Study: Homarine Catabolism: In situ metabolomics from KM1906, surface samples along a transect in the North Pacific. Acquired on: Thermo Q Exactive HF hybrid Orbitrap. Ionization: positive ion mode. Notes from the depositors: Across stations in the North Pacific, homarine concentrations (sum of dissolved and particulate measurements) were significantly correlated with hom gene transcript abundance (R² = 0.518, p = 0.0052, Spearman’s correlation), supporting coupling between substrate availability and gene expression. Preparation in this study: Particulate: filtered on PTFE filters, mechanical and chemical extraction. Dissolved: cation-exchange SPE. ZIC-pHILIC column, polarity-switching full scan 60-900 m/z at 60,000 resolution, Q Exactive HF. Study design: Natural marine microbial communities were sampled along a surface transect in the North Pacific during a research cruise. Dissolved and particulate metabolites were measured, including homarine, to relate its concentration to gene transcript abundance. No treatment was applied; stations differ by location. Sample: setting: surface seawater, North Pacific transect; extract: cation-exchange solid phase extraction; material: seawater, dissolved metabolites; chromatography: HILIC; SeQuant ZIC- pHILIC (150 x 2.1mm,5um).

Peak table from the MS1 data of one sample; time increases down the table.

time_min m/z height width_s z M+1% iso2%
6.45 125.083 1.6e4 31 - - -
6.45 63.064 1.6e4 19 - - -
6.45 180.102 1.5e4 15 - - -
6.46 208.181 1.9e4 72 - - -
6.48 88.022 1.6e4 10 - - -
6.49 304.249 1.7e4 66 - - -
6.49 306.182 1.7e4 14 - - -
6.49 356.280 1.6e4 35 - - -
6.49 153.077 1.5e4 25 - - -
6.51 109.102 2.4e4 85 - - -
6.51 193.095 2.0e4 38 - - -
6.51 478.866 2.0e4 34 - - -
6.51 251.985 1.7e4 63 - - -
6.51 110.061 1.7e4 16 - - -
6.51 334.311 1.5e4 25 - - -
6.51 180.045 1.5e4 24 - - -
6.51 144.081 1.5e4 15 - - -
6.52 208.935 2.3e4 69 - - -
6.52 148.097 2.2e4 40 - - -
6.52 128.071 1.8e4 36 - - -
6.52 179.064 1.6e4 16 - - -
6.52 149.014 1.5e4 41 - - -
6.54 211.108 7.1e4 39 - - -
6.56 174.113 1.7e4 53 - - -
6.56 160.133 1.5e4 21 - - -
6.57 152.128 1.6e4 72 - - -
6.57 148.035 1.5e4 25 - - -
6.59 71.069 2.5e4 79 - - -
6.59 166.975 1.8e4 35 - - -
6.59 145.986 1.7e4 40 - - -
6.59 268.155 1.6e4 8 - - -
6.59 153.091 1.5e4 39 - - -
6.60 190.050 4.6e4 55 - - -
6.60 230.917 1.5e4 21 - - -
6.62 240.143 6.1e4 138 - - -
6.62 168.946 3.2e4 21 - - -
6.62 228.123 2.1e4 35 - - -
6.62 300.885 1.9e4 18 - - -
6.62 322.911 1.6e4 42 - - -
6.62 213.114 1.5e4 18 - - -
6.63 225.124 1.5e4 10 - - -
6.65 159.065 1.7e4 35 - - -
6.66 256.059 2.7e4 16 - - -
6.66 182.104 1.7e4 10 - - -
6.66 240.919 1.5e4 21 - - -
6.68 251.223 1.7e4 71 - - -
6.68 319.055 1.7e4 20 - - -
6.68 101.080 1.5e4 72 - - -
6.70 188.032 3.1e4 26 - - -
6.70 356.881 1.8e4 28 - - -
6.71 150.027 3.2e4 41 - - -
6.71 142.004 1.9e4 74 - - -
6.71 133.097 1.7e4 34 - - -
6.71 401.888 1.7e4 33 - - -
6.73 107.061 2.4e4 10 - - -
6.73 193.134 2.3e4 71 - - -
6.73 234.918 2.1e4 29 - - -
6.73 428.276 1.7e4 13 - - -
6.73 411.057 1.6e4 34 - - -
6.73 202.144 1.5e4 18 - - -
6.74 123.056 2.5e4 36 - - -
6.74 84.081 2.2e4 14 - - -
6.74 160.097 2.1e4 26 - - -
6.76 148.040 3.5e4 35 - - -
6.76 124.040 1.8e4 8 - - -
6.76 482.406 1.8e4 10 - - -
6.76 88.096 1.5e4 13 - - -
6.76 371.327 1.5e4 33 - - -
6.76 125.082 1.5e4 10 - - -
6.77 96.056 2.3e4 21 - - -
6.77 278.212 1.8e4 14 - - -
6.77 98.061 1.7e4 45 - - -
6.77 227.295 1.6e4 7 - - -
6.79 112.062 6.5e4 23 - - -
6.79 117.139 2.6e4 54 - - -
6.79 202.108 1.8e4 43 - - -
6.79 200.968 1.7e4 56 - - -
6.79 111.081 1.7e4 6 - - -
6.79 113.060 1.6e4 20 - - -
6.80 165.139 2.2e4 30 - - -
6.80 142.086 2.0e4 59 - - -
6.80 384.146 1.5e4 14 - - -
6.82 120.093 6.0e4 12 - - -
6.82 198.149 1.9e4 69 - - -
6.82 209.013 1.8e4 75 - - -
6.82 97.051 1.6e4 9 - - -
6.82 156.102 1.5e4 40 - - -
6.84 178.986 3.0e4 36 - - -
6.84 154.086 2.1e4 54 - - -
6.84 211.083 2.1e4 37 - - -
6.84 144.081 1.6e4 15 - - -
6.84 85.052 1.6e4 19 - - -
6.84 226.108 1.6e4 28 - - -
6.84 425.267 1.5e4 37 - - -
6.84 394.353 1.5e4 7 - - -
6.85 144.102 6.2e4 30 - - -
6.85 457.069 5.0e4 29 - - -
6.85 118.052 3.8e4 5 - - -
6.85 140.034 2.3e4 27 - - -
6.85 292.133 2.2e4 8 - - -
